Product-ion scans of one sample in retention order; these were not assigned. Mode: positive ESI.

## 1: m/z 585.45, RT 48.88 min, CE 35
567.37 100
493.41 50
511.36 36
475.41 26
515.32 12
487.34 9
335.29 9
369.28 9
337.15 8
489.35 8
473.37 7
529.41 7
381.39 7
395.33 6

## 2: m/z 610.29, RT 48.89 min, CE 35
398.19 100
449.16 92
448.16 58
397.18 55
578.25 34
195.17 15
437.25 14
366.27 12
365.34 10
369.18 9
436.18 9
236.19 7
592.28 7
368.15 7

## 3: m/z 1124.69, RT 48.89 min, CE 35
1066.49 100
1106.59 27
995.54 8
1038.58 4
1096.54 4

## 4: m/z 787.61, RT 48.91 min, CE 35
504.48 100
505.31 55
522.30 54
554.12 34
645.43 30
646.47 28
769.06 19
469.87 19
509.50 17
741.91 16
743.45 13
770.67 13
475.70 12
310.23 12

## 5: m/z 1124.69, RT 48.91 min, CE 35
1066.52 100
1106.56 24
995.71 5
1096.63 4

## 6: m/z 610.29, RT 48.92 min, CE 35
448.22 100
398.26 90
397.21 84
449.23 81
578.28 31
195.12 18
577.33 12
436.18 11
366.21 11
365.14 11
437.22 9
236.14 9
368.21 8
369.35 8

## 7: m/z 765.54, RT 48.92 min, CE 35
586.38 100
553.44 54
585.44 43
491.35 17
719.39 17
730.19 17
487.23 17
494.61 15
307.26 14
335.16 14
567.45 12
519.24 12
722.59 11
493.28 10

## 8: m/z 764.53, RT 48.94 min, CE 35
585.44 100
746.51 15
553.46 12
567.26 9
337.26 8
307.06 5
335.44 5
729.39 5
711.35 3
489.49 3

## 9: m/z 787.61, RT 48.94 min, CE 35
504.27 100
522.33 67
505.53 64
646.35 32
645.26 30
743.52 29
769.25 29
523.28 16
614.50 16
365.31 16
509.16 15
506.89 13
553.00 13
502.18 12

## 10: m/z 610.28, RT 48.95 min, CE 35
449.29 100
398.23 84
448.21 49
397.22 47
578.27 31
195.17 15
366.18 13
437.22 11
369.19 10
436.17 8
236.20 8
196.24 6
368.24 6
592.16 5

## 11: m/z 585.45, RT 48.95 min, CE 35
567.46 100
493.32 55
511.43 21
475.37 20
529.33 11
501.39 10
515.34 8
335.28 8
549.43 7
461.36 7
381.36 7
489.47 7
487.46 6
327.31 6

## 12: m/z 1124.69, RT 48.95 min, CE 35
1066.59 100
1106.60 26
1065.81 12
995.56 7
1096.51 4
1038.58 3

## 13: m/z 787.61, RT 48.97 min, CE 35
504.28 100
505.14 85
523.29 49
522.24 42
603.29 42
553.85 31
743.28 27
697.58 26
656.69 22
554.76 21
465.85 20
645.30 19
247.50 18
604.36 17

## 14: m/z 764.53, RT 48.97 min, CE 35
585.37 100
567.44 29
746.36 17
335.06 12
727.75 11
729.05 11
515.06 9
487.32 8
553.20 6
747.21 6
728.41 6
307.00 5
493.37 5
441.97 5

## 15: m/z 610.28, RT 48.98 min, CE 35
398.17 100
449.25 100
448.21 67
397.16 52
578.37 26
195.21 17
366.22 13
577.67 11
437.15 11
369.17 9
365.18 9
436.16 8
368.16 7
236.20 7

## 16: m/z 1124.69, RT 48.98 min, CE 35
1066.53 100
1106.61 23
995.69 6
1096.67 3

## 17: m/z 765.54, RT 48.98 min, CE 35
586.56 100
487.23 38
585.46 28
730.31 28
553.73 26
553.08 17
469.40 17
568.39 12
334.97 12
491.39 11
307.31 11
482.23 10
376.31 9
381.25 9

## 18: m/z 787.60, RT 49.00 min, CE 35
504.36 100
645.30 47
522.43 37
646.34 30
505.83 29
350.22 16
233.34 15
520.99 8
523.57 8
308.35 8
469.17 7
769.43 7
359.30 7
617.47 7

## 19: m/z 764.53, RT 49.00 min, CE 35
585.49 100
567.31 29
729.33 20
457.29 9
745.44 8
584.87 7
630.34 6
491.43 6
505.29 6
555.07 5
389.43 5
489.12 5
744.03 5
746.45 5

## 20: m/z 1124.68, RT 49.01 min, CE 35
1066.54 100
1106.63 26
995.52 7
1096.62 4
1038.66 3

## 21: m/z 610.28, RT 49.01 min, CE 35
449.14 100
398.28 99
448.15 56
397.20 45
578.24 37
195.19 14
366.26 14
437.12 12
369.24 10
236.16 9
365.25 9
436.19 8
593.33 6
592.42 5

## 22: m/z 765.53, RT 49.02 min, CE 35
586.52 100
585.18 29
568.49 25
585.81 18
515.60 14
553.90 12
491.44 12
519.32 12
489.43 10
484.53 10
549.85 9
362.50 8
497.93 8
674.99 7

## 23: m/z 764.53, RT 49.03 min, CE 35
585.38 100
567.38 16
745.75 10
746.52 7
747.36 7
729.07 5
337.52 5
335.40 4
469.21 4
501.18 4
553.26 4
690.37 4
559.02 4
511.49 4

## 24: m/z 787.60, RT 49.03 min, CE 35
504.39 100
505.17 39
522.34 24
646.71 22
507.04 21
769.59 19
522.98 18
502.38 17
509.41 17
743.05 16
653.49 14
520.36 12
389.93 11
317.27 11

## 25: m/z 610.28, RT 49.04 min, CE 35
449.32 100
398.24 96
448.26 73
397.21 67
578.29 31
195.15 16
437.23 13
436.15 12
366.17 11
368.18 10
577.33 9
365.20 9
369.22 8
236.22 8

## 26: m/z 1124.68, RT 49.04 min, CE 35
1066.62 100
1065.77 49
1106.65 28
995.61 8
1105.66 8
1038.63 5
994.67 3
1096.67 3

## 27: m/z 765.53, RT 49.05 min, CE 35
586.51 100
585.54 63
568.52 54
747.20 42
487.10 25
489.37 23
501.52 18
719.20 18
540.44 17
723.26 16
729.71 16
553.57 15
655.26 13
747.91 13

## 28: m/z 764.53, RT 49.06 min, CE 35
585.49 100
746.17 17
567.45 14
655.45 9
623.14 9
747.76 9
307.23 9
728.67 8
539.12 8
482.29 6
335.31 5
463.49 5
483.20 5
301.42 5

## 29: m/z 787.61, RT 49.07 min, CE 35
504.30 100
522.43 57
505.30 42
645.71 42
520.52 36
509.06 23
741.62 18
523.39 13
644.79 11
603.47 10
769.45 9
661.80 9
589.30 8
610.28 8

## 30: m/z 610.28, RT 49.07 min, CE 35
449.21 100
398.27 88
448.22 63
397.22 58
578.22 35
195.11 20
366.19 14
437.13 11
436.12 9
365.20 9
369.18 9
236.14 8
368.35 6
367.69 5

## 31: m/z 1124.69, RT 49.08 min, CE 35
1066.56 100
1106.63 25
995.66 7
1038.55 4
1096.62 3

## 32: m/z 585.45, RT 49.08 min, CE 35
567.36 100
493.38 46
511.40 25
475.41 19
461.22 8
309.27 7
529.41 7
549.45 7
487.40 6
489.31 6
501.29 5
335.22 5
395.34 5
337.23 5

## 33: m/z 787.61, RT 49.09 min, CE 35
504.28 100
522.49 52
505.32 41
523.39 25
506.69 22
656.22 17
324.68 14
465.89 12
743.79 9
519.95 8
554.40 7
501.32 7
754.14 7
508.18 7

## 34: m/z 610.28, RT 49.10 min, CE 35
449.18 100
398.21 92
448.18 61
397.20 52
578.26 33
195.10 17
366.20 13
437.15 12
365.16 11
436.21 8
369.27 8
236.19 7
368.21 7
577.21 4

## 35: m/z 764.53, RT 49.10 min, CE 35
585.54 100
553.35 11
567.43 9
335.40 8
504.44 8
746.54 6
729.31 4
329.50 4
467.46 4
307.11 4
584.90 4
745.93 3
493.52 3
473.33 3

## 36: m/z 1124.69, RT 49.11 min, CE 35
1066.54 100
1106.64 22
995.53 6
1096.55 4
1038.57 3

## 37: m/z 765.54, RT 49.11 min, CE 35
586.40 100
553.91 78
747.34 43
585.41 39
489.30 28
737.44 19
655.31 18
568.56 17
748.09 17
577.42 16
482.58 15
583.54 15
604.30 15
719.20 14

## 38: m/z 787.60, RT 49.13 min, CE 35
504.24 100
522.32 43
505.35 39
645.43 21
655.38 19
526.51 11
523.25 11
736.76 11
768.58 10
506.57 10
451.74 10
555.04 8
507.59 8
525.26 8

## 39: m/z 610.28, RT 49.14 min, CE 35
449.18 100
398.23 99
448.16 64
397.14 61
578.29 33
195.11 16
437.18 13
366.28 12
365.21 11
369.17 8
236.18 8
436.23 8
368.23 7
593.20 6

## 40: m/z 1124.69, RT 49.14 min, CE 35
1066.60 100
1106.59 29
1065.77 15
995.56 6
1038.66 4
1096.68 4

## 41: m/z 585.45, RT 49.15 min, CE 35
567.47 100
493.35 52
511.49 20
475.34 17
529.42 9
447.33 8
461.38 8
487.29 8
549.52 8
335.34 7
501.55 7
473.42 6
309.25 6
327.34 5

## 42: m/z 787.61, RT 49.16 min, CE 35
504.39 100
522.27 51
741.26 23
520.90 16
769.33 15
337.15 14
505.17 14
365.35 14
525.57 13
317.20 11
523.54 10
647.99 10
503.30 10
472.03 9

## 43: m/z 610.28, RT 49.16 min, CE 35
449.23 100
398.29 96
448.22 58
397.21 50
578.19 34
195.09 13
369.22 11
437.06 11
366.26 9
365.26 8
368.20 8
236.19 7
196.16 6
436.10 5

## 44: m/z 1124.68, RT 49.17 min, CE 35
1066.50 100
1106.60 23
995.59 6
1096.67 4
1038.63 4

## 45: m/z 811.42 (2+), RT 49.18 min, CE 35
736.76 100
680.17 39
737.39 27
788.50 25
680.93 17
1165.55 17
666.45 13
722.74 12
1222.53 9
1164.61 9
1066.48 8
794.13 6
793.31 6
728.02 5

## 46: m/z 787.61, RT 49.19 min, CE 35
504.23 100
646.50 88
505.35 61
590.61 59
556.15 53
467.38 45
647.65 45
521.34 40
523.03 31
522.36 31
284.80 25
476.32 24
553.23 21
699.10 20

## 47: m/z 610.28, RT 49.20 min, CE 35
449.23 100
398.19 96
397.22 51
448.21 48
578.30 39
366.22 15
437.14 14
195.14 12
369.29 11
368.43 8
196.26 8
436.17 7
365.18 7
237.27 6

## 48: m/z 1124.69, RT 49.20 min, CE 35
1066.60 100
1106.60 26
1065.72 23
995.66 7
1096.56 4
1038.56 4
1105.81 4

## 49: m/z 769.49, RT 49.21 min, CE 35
491.27 100
519.22 46

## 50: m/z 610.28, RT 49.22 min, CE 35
449.23 100
398.26 93
448.22 64
397.26 58
578.23 28
195.15 19
366.17 13
437.31 12
436.26 10
236.18 9
365.20 7
369.27 7
368.21 7
196.26 6

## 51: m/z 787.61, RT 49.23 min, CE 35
503.94 100
504.56 98
522.37 90
554.33 33
505.58 32
415.00 32
496.32 31
773.25 30
768.16 25
603.44 25
523.41 22
647.15 20
688.76 19
461.98 17

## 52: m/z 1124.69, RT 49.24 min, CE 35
1066.65 100
1066.04 32
1106.58 31
995.58 8
1038.49 6
1096.60 5

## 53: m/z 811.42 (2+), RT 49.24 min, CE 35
736.82 100
680.46 54
788.54 24
737.55 23
1165.53 18
666.17 15
723.07 13
679.81 11
793.61 8
1222.53 8
1066.48 7
1164.68 7
1166.51 5
666.84 5

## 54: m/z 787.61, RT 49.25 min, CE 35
504.40 100
522.39 98
647.59 81
505.62 52
741.57 28
508.16 26
734.00 22
506.58 21
275.05 17
674.47 16
437.36 14
645.40 12
769.71 12
324.45 12

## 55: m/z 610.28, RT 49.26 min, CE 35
449.20 100
398.19 92
448.19 87
397.21 72
578.26 35
195.17 18
436.20 13
366.36 12
437.27 12
577.23 11
365.24 11
369.24 10
368.22 10
236.20 7

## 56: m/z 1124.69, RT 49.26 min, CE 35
1066.62 100
1065.78 32
1106.69 25
995.57 8
1105.79 6
1096.69 4
1038.71 3

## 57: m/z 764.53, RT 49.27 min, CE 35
585.39 100
746.53 14
567.45 13
721.68 8
379.11 8
305.32 7
553.40 7
745.78 7
350.45 6
475.35 6
307.31 5
511.63 5
729.61 5
728.38 5

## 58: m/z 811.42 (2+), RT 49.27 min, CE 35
736.74 100
680.15 49
737.44 31
680.90 19
1165.51 18
788.22 16
722.77 14
666.15 13
1222.55 11
788.95 10
1164.51 9
1066.39 8
794.03 7
666.88 6

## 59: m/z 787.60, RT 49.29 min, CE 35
504.38 100
522.37 54
727.61 14
603.31 13
505.28 10
523.54 10
508.29 10
604.57 10
740.38 9
506.44 9
535.27 9
673.00 8
524.69 8
431.30 7

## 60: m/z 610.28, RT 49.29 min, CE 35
449.18 100
398.30 89
448.22 70
397.23 52
578.24 33
195.13 16
437.22 16
366.23 13
369.17 11
436.24 10
365.30 7
196.20 7
577.44 7
236.18 6

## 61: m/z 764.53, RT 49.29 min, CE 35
585.39 100
567.41 29
746.33 16
553.40 8
335.37 7
714.16 6
317.32 5
590.31 5
679.40 5
413.60 5
514.26 5
723.38 5
705.19 4
541.42 3

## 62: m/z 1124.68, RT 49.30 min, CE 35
1066.63 100
1106.62 29
1065.98 20
995.64 8
1038.62 5
1096.61 4

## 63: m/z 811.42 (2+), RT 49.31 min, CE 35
736.75 100
680.21 47
737.47 32
1165.53 20
788.49 19
722.79 19
680.94 18
666.15 16
1164.56 9
794.01 8
1066.48 6
667.05 6
727.82 6
793.26 5

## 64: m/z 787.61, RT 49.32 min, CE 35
504.28 100
522.32 70
505.34 49
645.19 23
519.52 16
525.08 12
553.14 11
603.44 10
740.50 10
465.76 9
646.53 9
235.14 8
769.91 8
523.33 8

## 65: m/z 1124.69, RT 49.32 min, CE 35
1066.55 100
1106.61 24
995.59 6
1096.60 4

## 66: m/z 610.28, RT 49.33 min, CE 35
398.19 100
449.13 99
448.11 55
397.18 45
578.22 34
195.21 15
366.16 14
437.29 13
369.27 8
368.21 8
436.31 8
365.16 6
236.14 6
196.08 6

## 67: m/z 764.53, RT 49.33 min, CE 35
585.56 100
567.24 27
333.35 22
630.27 20
584.93 18
728.53 17
729.42 16
511.42 13
503.34 12
524.74 11
363.32 11
500.43 11
722.39 10
489.49 10

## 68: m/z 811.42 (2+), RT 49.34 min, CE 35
736.91 100
680.36 53
788.51 21
1165.55 14
723.05 14
666.16 11
1222.57 8
1066.45 7
793.32 6
667.11 6
1166.52 5
728.17 5
1164.58 4
794.02 4

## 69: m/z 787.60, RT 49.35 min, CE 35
504.38 100
769.54 67
522.50 47
506.43 29
645.82 28
505.47 22
644.91 19
553.67 19
365.92 17
625.34 17
547.96 15
603.44 12
445.46 11
485.69 11

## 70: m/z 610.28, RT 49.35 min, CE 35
449.17 100
398.19 93
448.16 83
397.21 74
578.29 33
195.16 17
436.22 12
366.22 11
368.01 11
437.15 11
365.12 10
369.24 10
236.19 8
577.18 7

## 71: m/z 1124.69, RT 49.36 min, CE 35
1066.53 100
1106.61 24
995.64 6
1038.71 4

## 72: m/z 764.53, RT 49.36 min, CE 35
585.46 100
335.21 23
729.24 20
567.39 17
369.27 11
615.21 9
728.16 9
705.39 9
548.03 8
745.95 8
307.15 8
349.42 8
461.42 8
441.40 7

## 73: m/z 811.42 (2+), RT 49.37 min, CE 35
736.73 100
680.20 50
737.46 32
1165.54 17
788.35 17
666.32 14
722.72 13
680.95 12
1164.65 12
793.60 10
1222.64 8
728.16 7
1066.57 7
723.42 6

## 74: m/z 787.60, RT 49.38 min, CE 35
504.47 100
522.29 73
505.35 46
741.44 33
646.41 26
690.38 21
521.17 17
498.14 15
728.57 12
645.55 12
616.57 12
644.79 11
485.44 10
470.08 9

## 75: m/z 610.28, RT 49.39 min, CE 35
449.25 100
398.21 98
448.16 57
397.23 55
578.39 31
195.13 20
437.25 15
366.27 14
577.73 11
369.25 10
436.16 9
365.20 8
236.20 6
237.26 5

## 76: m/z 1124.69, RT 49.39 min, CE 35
1066.56 100
1106.62 22
995.67 5
1096.58 4

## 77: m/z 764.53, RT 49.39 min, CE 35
585.47 100
567.39 37
504.59 20
745.85 17
225.56 12
630.46 11
717.11 10
341.37 10
729.21 10
307.21 9
636.66 8
335.55 8
743.13 7
711.35 7

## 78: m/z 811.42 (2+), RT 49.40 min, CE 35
736.80 100
680.51 55
737.41 26
788.53 23
666.22 17
1165.51 17
722.68 16
1066.41 10
1222.53 9
793.75 9
679.84 8
1164.52 6
738.04 6
1166.56 6

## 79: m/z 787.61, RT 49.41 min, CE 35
504.35 100
522.35 49
505.70 30
536.33 16
646.32 15
470.28 12
626.90 10
768.74 9
523.31 8
741.80 8
524.42 7
499.38 7
379.19 6
740.90 6

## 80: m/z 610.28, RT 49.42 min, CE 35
449.22 100
398.26 88
448.24 73
397.24 58
578.36 30
195.10 17
437.21 12
366.25 11
436.15 11
365.20 11
577.46 11
368.22 10
369.19 8
236.17 7

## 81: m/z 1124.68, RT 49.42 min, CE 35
1066.50 100
1106.58 24
995.58 7
1038.59 4

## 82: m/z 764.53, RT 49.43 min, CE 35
585.32 100
705.27 21
746.77 19
567.56 15
636.27 13
721.26 11
493.58 10
745.68 10
549.91 10
504.47 9
553.13 8
511.67 7
587.41 7
678.14 7

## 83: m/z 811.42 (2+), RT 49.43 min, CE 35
737.04 100
680.17 50
736.44 32
1165.48 19
680.89 18
788.27 13
722.77 13
666.56 10
1222.55 9
1164.50 8
788.88 8
1066.50 7
1166.56 7
793.56 6

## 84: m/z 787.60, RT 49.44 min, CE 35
504.39 100
522.30 47
505.33 18
509.31 18
662.00 13
646.61 13
523.34 12
769.98 9
307.23 9
644.94 9
524.53 8
525.28 8
677.34 8
738.10 8

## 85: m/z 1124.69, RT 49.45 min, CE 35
1066.64 100
1065.98 43
1106.62 30
995.75 6
995.01 5
1105.75 5
1038.59 4
1096.69 4
864.46 3

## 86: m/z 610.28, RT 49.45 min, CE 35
449.31 100
398.19 98
448.17 77
397.22 63
578.26 37
195.14 18
366.18 16
437.20 13
365.25 12
436.19 11
369.23 9
236.23 9
368.29 8
577.32 7

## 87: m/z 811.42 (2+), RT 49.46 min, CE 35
736.69 100
680.21 37
737.42 34
788.30 24
666.54 18
1165.45 18
680.86 18
788.94 11
722.81 11
1066.49 7
1222.55 6
793.90 6
1166.56 6
1164.43 6

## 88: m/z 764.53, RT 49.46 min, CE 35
585.48 100
746.13 28
482.34 23
744.56 20
377.20 18
513.05 17
729.17 17
558.65 17
477.65 13
747.11 12
493.48 11
463.24 11
501.35 10
253.16 10

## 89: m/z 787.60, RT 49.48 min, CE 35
504.28 100
522.28 97
645.57 56
505.37 54
741.45 36
515.35 25
650.41 24
740.55 23
769.48 20
727.38 19
554.74 19
289.24 19
523.36 18
358.18 18

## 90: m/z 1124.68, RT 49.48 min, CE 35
1066.54 100
1106.63 26
995.59 6
1096.60 3
1038.69 3

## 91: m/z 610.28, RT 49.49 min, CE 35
449.27 100
398.22 91
448.26 57
397.18 52
578.26 31
195.14 19
366.27 13
437.16 10
365.23 9
436.16 7
369.16 7
236.23 7
368.25 5
196.24 5

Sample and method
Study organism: Spinacia oleracea
Instrument: LTQ-FT (Thermo Fisher Scientific)
Sample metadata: tissue: leaf; organism: Spinacia oleracea; cultivar: Nihon
Dataset: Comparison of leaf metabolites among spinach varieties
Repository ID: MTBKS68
